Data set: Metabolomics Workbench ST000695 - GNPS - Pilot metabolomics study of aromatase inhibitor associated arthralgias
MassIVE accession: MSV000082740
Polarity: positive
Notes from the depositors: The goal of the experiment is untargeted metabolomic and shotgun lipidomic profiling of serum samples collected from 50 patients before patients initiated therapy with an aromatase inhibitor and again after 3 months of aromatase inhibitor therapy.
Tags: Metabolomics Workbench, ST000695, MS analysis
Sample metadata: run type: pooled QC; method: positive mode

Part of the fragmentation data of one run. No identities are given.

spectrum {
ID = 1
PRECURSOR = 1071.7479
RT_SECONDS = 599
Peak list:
- {195.0362, 100}
- {1071.7480, 98}
- {116.9691, 5}
- {877.7113, 3}
- {849.6905, 2}
- {547.4795, 1}
- {134.9794, 1}
- {152.9895, 1}
- {844.7183, 1}
- {844.7465, 1}
}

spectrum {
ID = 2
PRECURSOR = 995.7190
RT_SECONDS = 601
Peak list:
- {195.0361, 100}
- {650.5167, 93}
- {649.5134, 52}
- {978.7585, 20}
- {648.5040, 14}
- {647.5012, 8}
- {674.5217, 5}
- {695.5045, 5}
- {696.4995, 5}
- {116.9690, 5}
- {849.6882, 4}
- {339.2861, 4}
- {311.2341, 4}
- {696.5229, 3}
- {697.5201, 3}
}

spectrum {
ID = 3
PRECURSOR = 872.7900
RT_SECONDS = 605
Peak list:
- {575.4924, 100}
- {855.7283, 92}
- {574.4880, 82}
- {599.4928, 66}
- {577.5066, 66}
- {576.5032, 63}
- {601.5071, 49}
- {598.4883, 47}
- {573.4813, 41}
- {600.5034, 38}
- {572.4716, 15}
- {837.7175, 12}
- {597.4847, 12}
- {603.5214, 8}
- {602.5187, 6}
- {869.9509, 5}
- {261.2210, 5}
- {571.4673, 4}
}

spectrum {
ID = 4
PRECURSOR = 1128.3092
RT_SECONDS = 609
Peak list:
- {1128.3063, 100}
- {429.0870, 13}
- {355.0692, 12}
- {281.0509, 4}
- {503.1041, 4}
- {1111.2782, 4}
- {221.0843, 3}
- {341.0173, 2}
- {295.1023, 2}
- {577.1225, 1}
- {415.0348, 1}
- {369.1210, 1}
- {651.1379, 1}
- {207.0320, 1}
- {299.0613, 1}
- {1095.2501, 1}
}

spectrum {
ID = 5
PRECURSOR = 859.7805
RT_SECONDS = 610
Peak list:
- {562.4885, 100}
- {600.5045, 65}
- {842.7251, 58}
- {561.4839, 53}
- {602.5192, 47}
- {564.5037, 42}
- {560.4718, 35}
- {599.5000, 26}
- {574.4882, 24}
- {563.4989, 22}
- {601.5148, 22}
- {586.4872, 20}
- {588.5057, 18}
- {559.4701, 17}
- {573.4833, 12}
- {576.5046, 10}
- {585.4828, 9}
- {587.4990, 9}
}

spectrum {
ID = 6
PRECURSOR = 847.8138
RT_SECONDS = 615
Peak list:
- {574.4887, 100}
- {550.4883, 96}
- {576.5039, 88}
- {549.4857, 65}
- {548.4739, 58}
- {573.4859, 58}
- {602.5208, 53}
- {575.5013, 50}
- {547.4706, 34}
- {830.7280, 31}
- {601.5175, 20}
- {552.5053, 20}
- {578.5209, 11}
- {551.5012, 11}
- {812.7164, 7}
- {604.5358, 6}
- {577.5154, 5}
- {845.0287, 5}
}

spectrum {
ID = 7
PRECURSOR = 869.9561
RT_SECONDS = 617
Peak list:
- {598.5881, 100}
- {853.7449, 96}
- {597.4897, 75}
- {549.4719, 57}
- {573.4760, 44}
- {580.5328, 39}
- {572.5534, 39}
- {570.5506, 39}
- {603.5039, 20}
- {581.5253, 20}
- {575.5067, 20}
- {572.5767, 15}
- {237.0882, 13}
- {573.5092, 10}
- {523.4927, 9}
- {184.0717, 8}
}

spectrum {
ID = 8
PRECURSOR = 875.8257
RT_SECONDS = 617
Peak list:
- {577.5079, 100}
- {578.5114, 87}
- {576.5023, 79}
- {601.5084, 70}
- {602.5120, 70}
- {858.7493, 68}
- {575.4949, 43}
- {600.5049, 33}
- {579.5226, 21}
- {603.5223, 18}
- {580.5257, 16}
- {574.4877, 16}
- {604.5250, 16}
- {840.7374, 8}
- {599.4999, 7}
- {872.9606, 4}
- {573.4824, 3}
- {263.2343, 3}
}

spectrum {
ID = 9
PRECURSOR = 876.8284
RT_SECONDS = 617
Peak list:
- {578.5114, 100}
- {577.5043, 89}
- {602.5099, 69}
- {859.7501, 68}
- {579.5158, 66}
- {603.5156, 57}
- {576.4993, 55}
- {601.5057, 43}
- {575.4968, 28}
- {580.5259, 16}
- {604.5271, 14}
- {600.5048, 14}
- {581.5292, 10}
- {605.5305, 9}
- {574.4902, 8}
- {841.7476, 6}
- {59.0630, 4}
- {873.9694, 3}
}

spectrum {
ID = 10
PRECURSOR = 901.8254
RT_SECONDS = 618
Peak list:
- {602.5143, 100}
- {603.5231, 93}
- {601.5089, 85}
- {604.5266, 78}
- {884.7648, 71}
- {600.5037, 39}
- {605.5370, 15}
- {599.4975, 12}
- {606.5403, 11}
- {866.7567, 7}
- {627.5262, 6}
- {628.5247, 5}
- {577.5077, 5}
- {576.5048, 5}
- {578.5107, 4}
- {575.4956, 3}
- {59.0635, 3}
- {883.7648, 3}
}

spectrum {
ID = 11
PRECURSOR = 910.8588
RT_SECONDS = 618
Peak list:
- {589.5153, 100}
- {892.8441, 81}
- {893.7570, 56}
- {611.4999, 39}
- {577.5138, 32}
- {637.5149, 28}
- {625.5170, 22}
- {613.5165, 20}
- {563.5012, 18}
- {623.4995, 17}
- {612.6042, 16}
- {651.5313, 13}
- {601.5178, 12}
- {591.5314, 9}
- {587.4978, 7}
- {264.2693, 7}
- {287.2360, 6}
- {313.2622, 6}
}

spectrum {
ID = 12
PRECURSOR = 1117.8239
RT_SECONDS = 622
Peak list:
- {237.0823, 100}
- {195.0370, 17}
- {849.7678, 12}
- {1117.8076, 11}
- {1100.9509, 8}
- {1117.8340, 8}
- {872.7769, 3}
- {549.4909, 3}
- {955.7313, 3}
- {1046.6813, 3}
- {550.4879, 2}
- {116.9713, 2}
- {907.6560, 2}
- {575.5097, 2}
- {877.7058, 2}
- {849.7970, 2}
- {823.7706, 2}
- {848.7773, 2}
}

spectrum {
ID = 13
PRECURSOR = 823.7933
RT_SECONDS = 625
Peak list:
- {550.4893, 100}
- {524.4743, 56}
- {578.5204, 52}
- {549.4865, 49}
- {523.4709, 32}
- {552.5051, 28}
- {577.5176, 21}
- {551.5012, 13}
- {522.4568, 3}
- {806.7283, 2}
- {521.4553, 2}
- {606.5504, 1}
- {821.1066, 1}
- {239.2362, 1}
}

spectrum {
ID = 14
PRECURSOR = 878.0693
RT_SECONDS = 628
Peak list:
- {578.5138, 100}
- {577.5089, 91}
- {603.5233, 84}
- {604.5266, 77}
- {579.5226, 73}
- {580.5256, 55}
- {576.5038, 45}
- {602.5197, 40}
- {860.7646, 22}
- {575.4993, 11}
- {605.5373, 9}
- {601.5143, 7}
- {606.5416, 7}
- {842.7534, 3}
- {874.9711, 3}
- {264.2397, 2}
- {265.2492, 2}
- {263.2356, 2}
}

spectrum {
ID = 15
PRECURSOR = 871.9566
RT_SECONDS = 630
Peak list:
- {572.5758, 100}
- {574.5907, 96}
- {854.8217, 42}
- {575.4996, 28}
- {369.3536, 26}
- {813.6511, 23}
- {576.5053, 18}
- {574.4837, 15}
- {599.5003, 14}
- {250.2524, 13}
- {600.4980, 13}
- {854.7108, 13}
- {598.5974, 12}
- {573.4923, 8}
- {598.4796, 8}
- {601.4997, 8}
- {252.2688, 7}
- {572.4674, 7}
}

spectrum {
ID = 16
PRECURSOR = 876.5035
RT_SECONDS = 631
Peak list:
- {577.5103, 100}
- {576.5052, 90}
- {602.5208, 90}
- {603.5246, 89}
- {578.5204, 83}
- {579.5237, 72}
- {575.5013, 34}
- {601.5180, 27}
- {859.7623, 23}
- {605.5391, 12}
- {604.5360, 11}
- {873.9716, 3}
- {841.7516, 3}
- {263.2362, 3}
- {858.7581, 3}
- {264.2404, 3}
- {574.4894, 2}
- {265.2522, 2}
}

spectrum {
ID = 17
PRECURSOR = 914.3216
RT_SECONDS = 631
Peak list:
- {914.3228, 100}
- {610.8708, 36}
- {609.8639, 30}
- {611.8767, 27}
- {612.8819, 15}
- {613.8889, 6}
- {895.8610, 4}
- {608.8575, 3}
- {592.5361, 2}
- {896.8650, 1}
- {577.5098, 1}
- {591.5239, 1}
- {614.8865, 1}
- {602.5192, 1}
- {603.5249, 1}
- {578.5186, 1}
- {593.5406, 1}
- {576.5074, 1}
}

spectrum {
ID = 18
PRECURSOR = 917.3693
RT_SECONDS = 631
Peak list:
- {612.8823, 100}
- {613.8898, 62}
- {611.8760, 10}
- {614.8914, 6}
- {610.8845, 1}
}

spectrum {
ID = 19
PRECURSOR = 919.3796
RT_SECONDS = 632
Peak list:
- {614.8927, 100}
- {613.8896, 57}
- {615.8954, 6}
- {612.8815, 5}
}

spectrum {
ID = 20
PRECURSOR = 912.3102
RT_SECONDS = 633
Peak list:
- {912.3050, 100}
- {591.5278, 32}
- {609.8602, 22}
- {608.8545, 21}
- {607.8480, 19}
- {894.8539, 16}
- {610.8701, 16}
- {611.8720, 11}
- {905.7451, 10}
- {625.5125, 9}
- {613.5146, 8}
- {895.7700, 8}
- {612.8821, 6}
- {614.6216, 3}
- {287.2384, 3}
- {632.6326, 3}
- {264.2680, 3}
- {639.5239, 2}
}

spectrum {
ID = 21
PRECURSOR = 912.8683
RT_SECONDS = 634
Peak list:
- {591.5291, 100}
- {894.8535, 87}
- {895.7714, 25}
- {632.6299, 24}
- {613.5156, 23}
- {625.5155, 22}
- {630.6115, 17}
- {264.2665, 15}
- {614.6172, 14}
- {565.5126, 10}
- {287.2362, 9}
- {615.5307, 9}
- {609.8607, 9}
- {599.4983, 9}
- {610.8663, 8}
- {608.8557, 8}
- {611.5021, 7}
- {627.5262, 7}
}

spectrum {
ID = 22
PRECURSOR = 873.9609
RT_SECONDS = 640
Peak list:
- {576.5092, 100}
- {574.5943, 78}
- {575.4984, 77}
- {856.8489, 76}
- {600.5114, 70}
- {577.5049, 58}
- {574.4960, 53}
- {856.7365, 46}
- {602.5164, 40}
- {576.6049, 38}
- {573.5026, 35}
- {578.5162, 31}
- {599.5094, 30}
- {574.5694, 29}
- {838.7408, 27}
- {575.5244, 25}
- {252.2694, 24}
- {572.5575, 23}
}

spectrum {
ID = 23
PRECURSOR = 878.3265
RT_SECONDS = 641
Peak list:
- {578.5204, 100}
- {604.5370, 67}
- {577.5172, 49}
- {579.5245, 36}
- {603.5332, 25}
- {605.5406, 24}
- {576.5055, 7}
- {580.5356, 6}
- {575.5012, 4}
- {581.5359, 2}
- {860.7743, 2}
- {265.2515, 2}
- {861.7812, 2}
- {606.5514, 1}
- {266.2556, 1}
}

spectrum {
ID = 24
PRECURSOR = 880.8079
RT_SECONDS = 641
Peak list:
- {880.8094, 100}
- {580.5262, 24}
- {579.5215, 21}
- {581.5286, 16}
- {606.5413, 16}
- {605.5386, 10}
- {607.5450, 10}
- {578.5180, 9}
- {604.5357, 4}
- {577.5079, 3}
- {863.7740, 2}
- {582.5409, 2}
- {583.5439, 1}
- {576.5049, 1}
- {603.5314, 1}
}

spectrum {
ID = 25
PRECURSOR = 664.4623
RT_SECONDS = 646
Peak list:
- {369.3502, 100}
- {664.4578, 24}
- {629.5364, 10}
- {584.4897, 10}
- {629.4006, 7}
- {647.4814, 6}
- {647.5383, 6}
- {608.3896, 6}
- {367.3285, 5}
- {629.4516, 5}
- {195.0328, 5}
- {377.2546, 4}
- {646.6503, 4}
- {611.3849, 3}
- {608.3735, 3}
- {161.1353, 3}
- {273.2656, 3}
- {479.3514, 3}
}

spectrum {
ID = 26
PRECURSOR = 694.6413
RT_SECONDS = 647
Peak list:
- {370.3534, 100}
- {371.3583, 61}
- {694.6393, 59}
- {369.3502, 40}
- {579.5324, 32}
- {161.1327, 3}
- {147.1167, 2}
- {162.1330, 2}
- {677.6192, 2}
- {244.2181, 2}
- {659.4473, 2}
- {243.2083, 2}
- {135.1171, 2}
- {148.1205, 1}
- {176.1508, 1}
- {189.1625, 1}
- {165.1649, 1}
- {190.1660, 1}
}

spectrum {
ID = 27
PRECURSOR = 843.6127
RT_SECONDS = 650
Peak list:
- {195.0356, 100}
- {843.6052, 16}
- {116.9674, 6}
- {587.5563, 4}
- {785.5778, 4}
- {841.0109, 2}
- {546.5162, 2}
- {184.0709, 1}
- {785.6663, 1}
- {671.5728, 1}
- {587.5031, 1}
- {630.9894, 1}
- {601.5198, 1}
- {563.5308, 1}
- {561.5071, 1}
- {826.7570, 1}
- {785.6085, 1}
- {825.7583, 1}
}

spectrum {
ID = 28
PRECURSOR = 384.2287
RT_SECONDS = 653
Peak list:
- {367.2673, 100}
- {309.2048, 28}
- {147.1199, 12}
- {117.0926, 12}
- {175.1326, 10}
- {308.2228, 10}
- {59.0521, 9}
- {81.0717, 8}
- {367.3262, 8}
- {161.1331, 6}
- {367.3526, 6}
- {133.0970, 6}
- {95.0844, 6}
- {148.1174, 6}
- {233.1699, 6}
- {109.1056, 5}
- {248.2478, 5}
}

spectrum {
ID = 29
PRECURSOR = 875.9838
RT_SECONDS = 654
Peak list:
- {602.5179, 100}
- {576.5042, 94}
- {578.5184, 83}
- {575.5000, 46}
- {577.5127, 44}
- {601.5172, 44}
- {858.7610, 24}
- {604.5347, 14}
- {603.5307, 12}
- {602.6199, 11}
- {858.8602, 4}
- {574.5894, 4}
- {872.9749, 4}
- {590.5470, 3}
- {551.5081, 3}
- {579.5182, 3}
- {840.7618, 3}
- {339.2918, 3}
}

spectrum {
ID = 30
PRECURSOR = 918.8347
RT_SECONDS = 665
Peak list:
- {918.8399, 100}
- {619.5627, 20}
- {645.5771, 12}
- {577.5173, 10}
- {605.5464, 10}
- {617.5467, 8}
- {647.5928, 4}
- {603.5296, 3}
- {607.5637, 2}
- {631.5600, 2}
- {621.5794, 2}
- {633.5832, 2}
- {591.5333, 2}
- {575.4967, 1}
- {901.8276, 1}
- {579.5219, 1}
- {661.5994, 1}
- {900.9053, 1}
}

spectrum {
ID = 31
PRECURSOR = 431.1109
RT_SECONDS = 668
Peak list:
- {237.0817, 100}
- {195.0354, 70}
- {116.9682, 13}
- {431.1082, 11}
- {134.9790, 3}
- {152.9887, 1}
}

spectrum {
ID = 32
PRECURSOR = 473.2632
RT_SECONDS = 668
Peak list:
- {237.0826, 100}
- {195.0372, 80}
- {473.2627, 63}
- {116.9675, 21}
- {279.0928, 15}
- {59.0638, 10}
- {152.9906, 4}
- {246.0594, 2}
- {59.0750, 2}
- {134.9759, 2}
}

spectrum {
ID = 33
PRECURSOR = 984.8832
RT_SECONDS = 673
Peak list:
- {984.8868, 100}
- {687.6239, 24}
- {599.4991, 11}
- {685.6104, 10}
- {967.8612, 8}
- {601.5144, 7}
- {689.6418, 3}
- {603.5230, 2}
- {661.6107, 1}
- {683.5870, 1}
- {966.9623, 1}
- {263.2344, 1}
- {659.5888, 1}
- {713.6461, 1}
- {711.6364, 1}
- {575.4871, 1}
}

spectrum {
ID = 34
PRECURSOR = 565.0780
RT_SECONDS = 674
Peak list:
- {371.0523, 100}
- {195.0361, 26}
- {329.0083, 12}
- {565.0809, 8}
- {310.9966, 6}
- {353.0437, 3}
- {116.9685, 3}
- {268.9474, 2}
- {295.0033, 2}
- {252.9548, 1}
- {406.2068, 1}
}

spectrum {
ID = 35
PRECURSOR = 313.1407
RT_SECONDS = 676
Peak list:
- {149.0235, 100}
- {91.0558, 81}
- {205.0853, 24}
- {269.0368, 18}
- {222.1261, 16}
- {296.1929, 15}
- {105.0298, 9}
- {295.2245, 7}
- {296.2253, 7}
- {59.0639, 7}
- {295.2018, 5}
- {239.0719, 5}
- {238.1748, 4}
- {81.0692, 3}
- {187.0260, 3}
- {183.1075, 3}
- {65.0377, 3}
- {150.8474, 3}
}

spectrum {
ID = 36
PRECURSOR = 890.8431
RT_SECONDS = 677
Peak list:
- {890.8441, 100}
- {591.5661, 99}
- {617.5854, 41}
- {593.5858, 30}
- {589.5529, 17}
- {873.8203, 14}
- {619.5981, 13}
- {603.5339, 11}
- {645.6106, 8}
- {575.5043, 7}
- {605.5410, 4}
- {605.5668, 3}
- {577.5171, 3}
- {873.9335, 2}
- {808.5933, 2}
- {563.5460, 2}
- {547.4688, 1}
- {59.0650, 1}
}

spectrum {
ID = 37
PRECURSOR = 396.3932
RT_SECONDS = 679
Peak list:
- {59.0627, 100}
- {149.0232, 51}
- {396.3918, 39}
- {101.0594, 35}
- {379.2509, 34}
- {379.2120, 33}
- {343.2329, 10}
- {379.2931, 8}
- {215.1495, 8}
- {351.2423, 8}
- {115.0778, 6}
- {361.3484, 5}
- {325.2358, 5}
- {307.2098, 5}
- {292.1181, 5}
- {361.2291, 4}
- {249.0756, 4}
- {243.1414, 4}
}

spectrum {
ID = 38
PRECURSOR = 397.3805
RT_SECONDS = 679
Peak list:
- {397.3856, 100}
- {59.0635, 30}
- {277.0305, 14}
- {254.9728, 10}
- {314.9768, 9}
- {336.9922, 8}
- {195.0339, 7}
- {380.2126, 7}
- {380.2432, 7}
- {287.2778, 7}
- {276.9359, 6}
- {149.0204, 6}
- {336.9650, 6}
- {315.2987, 6}
- {217.0239, 6}
- {380.2007, 5}
- {380.2549, 5}
- {379.2338, 5}
}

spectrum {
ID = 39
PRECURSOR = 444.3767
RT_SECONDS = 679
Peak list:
- {444.3788, 100}
- {59.0635, 69}
- {427.3763, 27}
- {384.2224, 24}
- {315.1922, 20}
- {427.3280, 19}
- {185.1188, 16}
- {195.0352, 15}
- {347.3164, 14}
- {362.1805, 13}
- {427.2944, 9}
- {427.2616, 8}
- {409.2584, 8}
- {384.1786, 8}
- {368.2395, 8}
- {250.1776, 6}
- {409.3897, 3}
- {362.2034, 3}
}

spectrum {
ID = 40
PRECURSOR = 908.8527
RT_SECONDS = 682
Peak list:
- {908.8519, 100}
- {607.5608, 27}
- {635.5923, 22}
- {663.6187, 11}
- {523.4658, 11}
- {551.4995, 6}
- {579.5261, 4}
- {495.4359, 3}
- {649.6081, 3}
- {649.6304, 2}
- {537.4814, 2}
- {691.6492, 1}
- {603.5165, 1}
- {606.5645, 1}
- {509.4455, 1}
- {649.5845, 1}
- {313.2739, 1}
- {621.5684, 1}
}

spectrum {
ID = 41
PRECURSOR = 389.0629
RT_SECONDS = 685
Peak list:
- {195.0359, 100}
- {116.9682, 27}
- {371.0527, 21}
- {389.0630, 7}
- {134.9784, 4}
- {152.9890, 2}
- {329.0058, 1}
}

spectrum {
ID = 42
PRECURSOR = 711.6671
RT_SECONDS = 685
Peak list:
- {711.6618, 100}
- {676.4502, 54}
- {694.4489, 51}
- {640.4265, 48}
- {59.0635, 47}
- {693.6473, 27}
- {651.2881, 23}
- {676.4189, 22}
- {237.0800, 20}
- {195.0355, 18}
- {694.4778, 15}
- {296.1843, 13}
- {438.3267, 12}
- {411.0347, 12}
- {694.6782, 12}
- {382.2267, 11}
- {651.3448, 11}
- {528.4804, 10}
}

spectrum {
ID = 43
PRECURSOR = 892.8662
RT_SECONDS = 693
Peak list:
- {892.8549, 100}
- {619.5967, 92}
- {593.5821, 81}
- {591.5650, 25}
- {875.8312, 15}
- {621.6118, 13}
- {577.5143, 13}
- {647.6254, 13}
- {857.7033, 9}
- {605.5457, 8}
- {827.6484, 7}
- {549.4838, 4}
- {845.6592, 4}
- {369.3481, 3}
- {563.5377, 3}
- {575.3757, 3}
- {607.5668, 3}
- {565.5452, 2}
}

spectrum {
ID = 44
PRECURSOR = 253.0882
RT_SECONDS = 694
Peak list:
- {195.0356, 100}
- {116.9682, 68}
- {59.0633, 41}
- {253.0884, 12}
- {134.9786, 5}
- {152.9890, 2}
- {88.9377, 2}
- {114.9526, 2}
}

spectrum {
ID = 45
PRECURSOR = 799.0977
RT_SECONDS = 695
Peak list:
- {411.0443, 100}
- {217.0170, 54}
- {605.0718, 32}
- {799.0990, 16}
- {587.0560, 5}
- {393.0312, 2}
- {781.0731, 1}
}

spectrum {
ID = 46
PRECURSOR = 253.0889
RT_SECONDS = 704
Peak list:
- {195.0359, 100}
- {116.9684, 67}
- {59.0634, 43}
- {253.0893, 11}
- {134.9788, 6}
- {152.9883, 3}
- {88.9380, 2}
- {114.9524, 2}
}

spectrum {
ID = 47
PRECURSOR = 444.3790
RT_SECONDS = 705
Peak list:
- {444.3840, 100}
- {59.0631, 70}
- {250.1790, 41}
- {384.2072, 39}
- {427.3181, 32}
- {427.3789, 28}
- {362.1914, 19}
- {347.3134, 18}
- {185.1189, 16}
- {384.3296, 13}
- {409.3112, 13}
- {195.0419, 11}
- {121.1001, 9}
- {408.1580, 9}
- {337.1861, 8}
- {427.3612, 7}
- {409.2893, 7}
- {409.3464, 7}
}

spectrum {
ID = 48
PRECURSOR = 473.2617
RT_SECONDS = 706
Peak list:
- {473.2624, 100}
- {237.0828, 81}
- {195.0355, 78}
- {59.0631, 19}
- {279.0922, 19}
- {116.9676, 13}
- {134.9779, 4}
- {388.2018, 3}
- {152.9876, 3}
- {369.0561, 2}
- {413.2562, 2}
- {471.7516, 2}
- {413.2892, 1}
- {279.1520, 1}
- {324.9453, 1}
- {200.0661, 1}
- {412.9736, 1}
- {471.6627, 1}
}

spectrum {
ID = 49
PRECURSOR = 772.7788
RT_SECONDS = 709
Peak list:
- {772.7878, 100}
- {755.7590, 99}
- {475.5237, 43}
- {184.0735, 15}
- {492.5462, 7}
- {279.2310, 6}
- {571.6238, 5}
- {517.4956, 5}
- {298.2747, 5}
- {643.6316, 5}
- {531.5126, 4}
- {545.5255, 4}
- {111.1168, 3}
- {125.1328, 3}
- {139.1470, 3}
- {755.5356, 3}
- {384.2281, 3}
- {439.3326, 3}
}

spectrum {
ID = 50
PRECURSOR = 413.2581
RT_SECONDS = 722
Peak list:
- {293.0035, 100}
- {232.9818, 72}
- {311.0132, 28}
- {250.9926, 21}
- {353.0243, 15}
- {219.0227, 15}
- {217.0174, 12}
- {353.0581, 10}
- {396.2668, 10}
- {195.0354, 9}
- {218.0210, 8}
- {148.8881, 8}
- {301.1401, 7}
- {146.8731, 5}
- {59.0631, 3}
- {293.1771, 3}
- {116.9688, 2}
- {372.1591, 2}
}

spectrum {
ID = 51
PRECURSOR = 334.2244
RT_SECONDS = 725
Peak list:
- {334.2213, 100}
- {298.1997, 86}
- {316.2108, 68}
- {280.1915, 24}
- {223.1692, 23}
- {187.1476, 16}
- {205.1587, 15}
- {316.9689, 10}
- {299.2007, 9}
- {252.1929, 9}
- {232.9809, 8}
- {95.0856, 8}
- {107.0871, 7}
- {317.1786, 7}
- {76.0420, 7}
- {121.1005, 7}
- {317.1570, 6}
- {293.0013, 6}
}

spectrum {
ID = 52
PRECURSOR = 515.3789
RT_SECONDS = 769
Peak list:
- {515.3827, 100}
- {455.0094, 88}
- {239.0002, 36}
- {237.0845, 29}
- {195.0350, 27}
- {59.0635, 13}
- {217.0159, 11}
- {455.2203, 10}
- {498.4573, 10}
- {321.2376, 6}
- {437.2208, 6}
- {457.0950, 4}
- {457.1184, 4}
- {455.0955, 4}
- {239.0902, 3}
- {321.1736, 3}
- {116.9666, 3}
- {263.0554, 2}
}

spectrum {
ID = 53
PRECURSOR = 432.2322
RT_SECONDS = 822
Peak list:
- {415.2111, 100}
- {238.0862, 59}
- {119.0864, 54}
- {195.0354, 43}
- {237.0826, 39}
- {432.2361, 34}
- {196.0386, 27}
- {135.0803, 24}
- {116.9686, 14}
- {281.1354, 11}
- {415.2550, 8}
- {107.0862, 5}
- {372.1729, 4}
- {117.9723, 4}
- {397.2872, 4}
- {129.0547, 3}
- {371.9464, 2}
- {147.0653, 2}
}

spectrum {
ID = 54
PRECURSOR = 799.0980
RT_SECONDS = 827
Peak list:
- {411.0451, 100}
- {217.0174, 61}
- {605.0706, 31}
- {799.0978, 16}
- {587.0573, 4}
- {393.0347, 3}
}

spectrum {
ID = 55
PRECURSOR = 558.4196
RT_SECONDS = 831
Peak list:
- {558.4204, 100}
- {541.3928, 27}
- {523.4703, 19}
- {175.1333, 7}
- {364.2090, 7}
- {498.1687, 5}
- {117.0909, 4}
- {217.0151, 4}
- {59.0516, 4}
- {195.0366, 3}
- {233.1732, 3}
- {313.2743, 3}
- {285.2440, 3}
- {364.2593, 3}
- {462.9776, 2}
- {291.2130, 2}
- {59.0643, 1}
- {475.0266, 1}
}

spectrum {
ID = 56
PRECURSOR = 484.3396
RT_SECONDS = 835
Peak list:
- {484.3441, 100}
- {467.3167, 36}
- {101.0612, 16}
- {422.1776, 12}
- {195.0361, 5}
- {423.9438, 4}
- {217.1419, 4}
- {217.0164, 3}
- {404.1759, 2}
- {290.2080, 2}
- {467.2828, 2}
- {424.1773, 2}
- {424.1970, 1}
- {159.0974, 1}
- {59.0516, 1}
- {59.0608, 1}
- {467.4485, 1}
}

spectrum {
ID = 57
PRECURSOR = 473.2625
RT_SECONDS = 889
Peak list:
- {473.2624, 100}
- {237.0823, 84}
- {195.0352, 72}
- {279.0931, 20}
- {59.0631, 18}
- {116.9681, 15}
- {412.9638, 5}
- {134.9775, 3}
- {413.0602, 2}
- {152.9898, 2}
- {388.2066, 2}
- {412.9359, 2}
- {279.1488, 2}
- {217.0123, 2}
- {415.0639, 2}
- {413.0284, 2}
- {410.8886, 2}
- {201.0424, 2}
}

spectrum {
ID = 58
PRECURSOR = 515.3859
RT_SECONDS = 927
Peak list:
- {455.0072, 100}
- {515.3854, 99}
- {238.9994, 40}
- {195.0362, 26}
- {237.0824, 22}
- {457.1020, 17}
- {59.0632, 13}
- {455.2218, 11}
- {217.0166, 9}
- {498.4562, 7}
- {239.0836, 5}
- {116.9679, 4}
- {455.1078, 4}
- {321.1672, 4}
- {259.0643, 3}
- {321.2357, 3}
- {454.9650, 2}
- {100.1126, 2}
}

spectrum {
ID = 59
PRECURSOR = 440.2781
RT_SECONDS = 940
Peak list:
- {440.2835, 100}
- {423.2589, 25}
- {231.1585, 14}
- {115.0750, 14}
- {87.0451, 13}
- {101.0596, 12}
- {405.2641, 9}
- {382.2166, 9}
- {423.3076, 6}
- {59.0521, 6}
- {347.2427, 5}
- {289.1918, 4}
- {195.0375, 4}
- {203.1268, 4}
- {173.1132, 3}
- {354.2403, 3}
- {117.0898, 3}
- {149.0201, 3}
}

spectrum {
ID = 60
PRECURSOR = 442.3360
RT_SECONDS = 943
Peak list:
- {425.3082, 100}
- {442.3348, 84}
- {384.2345, 12}
- {175.1326, 12}
- {117.0905, 10}
- {382.1888, 10}
- {59.0522, 10}
- {357.1479, 8}
- {233.1738, 7}
- {360.3219, 5}
- {425.3769, 5}
- {406.2076, 4}
- {384.3047, 4}
- {59.0618, 3}
- {407.2428, 3}
- {365.1961, 2}
- {291.2231, 2}
- {260.0692, 2}
}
